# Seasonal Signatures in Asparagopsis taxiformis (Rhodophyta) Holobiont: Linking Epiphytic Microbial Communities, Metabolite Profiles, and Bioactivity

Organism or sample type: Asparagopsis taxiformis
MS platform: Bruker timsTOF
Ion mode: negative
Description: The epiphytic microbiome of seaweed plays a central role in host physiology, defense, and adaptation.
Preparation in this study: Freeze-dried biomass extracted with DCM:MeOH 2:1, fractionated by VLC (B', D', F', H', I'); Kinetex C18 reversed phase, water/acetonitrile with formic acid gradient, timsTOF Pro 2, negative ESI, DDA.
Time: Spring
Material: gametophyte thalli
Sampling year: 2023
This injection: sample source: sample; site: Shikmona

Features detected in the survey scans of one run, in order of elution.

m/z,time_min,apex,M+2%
467.2307,14.43,2.4e3,-
449.2939,14.43,1.5e3,-
174.8872,14.43,1.5e3,-
216.8328,14.43,1.2e3,-
701.5931,14.44,2.5e3,-
172.8430,14.44,2.4e3,-
453.2702,14.44,2.0e3,-
312.2907,14.44,1.9e3,-
409.2646,14.46,3.0e3,-
617.4819,14.46,1.7e3,-
469.2382,14.46,1.5e3,-
172.9580,14.48,2.7e3,-
213.1858,14.48,1.9e3,-
184.8635,14.48,1.5e3,-
100.9335,14.50,2.5e3,-
375.2935,14.51,2.4e3,-
221.0671,14.51,1.6e3,-
587.3388,14.51,1.6e3,-
154.9474,14.53,2.8e3,-
840.4760,14.53,2.4e3,-
534.3532,14.53,1.5e3,-
284.2599,14.56,2.9e3,-
676.2682,14.56,1.3e3,-
429.2470,14.58,2.7e3,-
700.3237,14.60,2.2e3,-
446.2412,14.60,1.9e3,-
240.0787,14.62,1.5e3,-
239.2016,14.64,2.6e3,-
489.2681,14.64,1.3e3,-
276.8748,14.71,1.1e3,-
429.2131,14.78,1.7e3,-
